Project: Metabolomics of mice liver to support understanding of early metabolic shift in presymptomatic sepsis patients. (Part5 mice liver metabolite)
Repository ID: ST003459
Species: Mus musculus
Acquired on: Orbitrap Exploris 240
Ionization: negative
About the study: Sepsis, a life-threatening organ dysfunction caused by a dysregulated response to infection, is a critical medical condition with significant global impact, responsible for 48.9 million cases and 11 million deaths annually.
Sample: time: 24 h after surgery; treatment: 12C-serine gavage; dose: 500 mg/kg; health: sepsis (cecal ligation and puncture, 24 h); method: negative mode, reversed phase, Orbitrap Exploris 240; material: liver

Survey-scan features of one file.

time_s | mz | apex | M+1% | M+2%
765 | 173.876 | 3.5e4 | - | -
765 | 535.807 | 3.4e4 | - | -
765 | 145.924 | 1.7e5 | - | -
765 | 469.781 | 1.6e5 | - | -
765 | 498.785 | 1.6e5 | - | -
765 | 219.951 | 1.4e5 | - | -
765 | 114.949 | 1.4e5 | - | -
765 | 350.858 | 1.2e5 | - | -
765 | 202.929 | 1.1e5 | - | -
765 | 102.933 | 1.0e5 | - | -
765 | 597.790 | 8.8e4 | - | -
765 | 262.858 | 7.0e4 | - | -
765 | 561.865 | 6.7e4 | - | -
765 | 390.873 | 6.5e4 | - | -
765 | 611.718 | 4.5e4 | - | -
765 | 654.721 | 4.3e4 | - | -
765 | 526.810 | 4.3e4 | - | -
765 | 189.889 | 4.1e4 | - | -
765 | 216.870 | 4.0e4 | - | -
765 | 418.846 | 3.0e4 | - | -
765 | 147.935 | 2.9e4 | - | -
766 | 175.962 | 6.9e4 | - | -
766 | 127.942 | 5.4e4 | - | -
766 | 192.890 | 3.2e4 | - | -
767 | 223.902 | 1.4e5 | - | -
767 | 241.914 | 7.9e4 | - | -
767 | 186.934 | 3.5e4 | - | -
767 | 131.944 | 3.4e4 | - | -
767 | 414.851 | 3.1e4 | - | -
767 | 673.706 | 3.0e4 | - | -
768 | 222.950 | 1.3e5 | - | -
768 | 102.934 | 7.7e4 | - | -
768 | 778.711 | 3.3e4 | - | -
768 | 309.174 | 3.2e4 | - | -
768 | 157.863 | 3.2e4 | - | -
769 | 178.961 | 4.4e4 | - | -
769 | 166.994 | 4.0e4 | - | -
769 | 251.915 | 3.4e4 | - | -
769 | 261.881 | 3.2e4 | - | -
769 | 181.907 | 3.1e4 | - | -
769 | 158.939 | 1.4e5 | - | -
769 | 660.710 | 5.6e4 | - | -
769 | 86.947 | 3.7e4 | - | -
769 | 266.896 | 3.4e4 | - | -
770 | 754.740 | 4.7e4 | - | -
770 | 426.829 | 3.9e4 | - | -
770 | 325.907 | 3.7e4 | - | -
770 | 394.817 | 2.9e4 | - | -
770 | 604.792 | 5.5e4 | - | -
770 | 518.832 | 4.1e4 | - | -
770 | 519.778 | 4.1e4 | - | -
770 | 155.897 | 3.9e4 | - | -
770 | 657.717 | 3.8e4 | - | -
770 | 405.849 | 3.0e4 | - | -
770 | 450.843 | 2.8e4 | - | -
771 | 149.004 | 4.2e4 | - | -
771 | 679.704 | 3.8e4 | - | -
771 | 333.865 | 3.1e4 | - | -
771 | 756.742 | 2.9e4 | - | -
772 | 403.850 | 3.4e4 | - | -
772 | 348.839 | 3.1e4 | - | -
772 | 738.767 | 5.2e4 | - | -
772 | 517.779 | 3.3e4 | - | -
772 | 507.876 | 3.3e4 | - | -
773 | 304.916 | 5.2e4 | - | -
773 | 89.941 | 4.2e4 | - | -
773 | 209.918 | 3.0e4 | - | -
774 | 306.924 | 3.1e4 | - | -
774 | 288.936 | 4.7e4 | - | -
774 | 367.877 | 4.2e4 | - | -
775 | 290.890 | 3.7e4 | - | -
776 | 216.870 | 3.0e4 | - | -
776 | 274.960 | 3.8e4 | - | -
776 | 248.922 | 3.3e4 | - | -
776 | 189.940 | 3.2e4 | - | -
777 | 483.792 | 4.8e4 | - | -
777 | 556.720 | 4.3e4 | - | -
777 | 342.854 | 4.0e4 | - | -
777 | 308.864 | 3.9e4 | - | -
777 | 468.816 | 3.8e4 | - | -
777 | 155.897 | 3.7e4 | - | -
777 | 171.947 | 3.6e4 | - | -
777 | 466.795 | 3.3e4 | - | -
777 | 162.934 | 3.2e4 | - | -
777 | 488.779 | 3.2e4 | - | -
778 | 601.762 | 7.0e4 | - | -
778 | 327.906 | 3.6e4 | - | -
778 | 228.897 | 3.1e4 | - | -
778 | 526.810 | 2.9e4 | - | -
779 | 477.142 | 6.6e4 | - | -
779 | 455.786 | 3.1e4 | - | -
780 | 102.934 | 8.5e4 | - | -
780 | 191.932 | 5.6e4 | - | -
780 | 407.879 | 3.8e4 | - | -
780 | 214.880 | 3.2e4 | - | -
780 | 497.813 | 3.2e4 | - | -
780 | 474.193 | 9.6e4 | - | -
780 | 766.054 | 7.5e4 | - | -
780 | 429.267 | 3.8e4 | - | -
780 | 417.848 | 3.7e4 | - | -
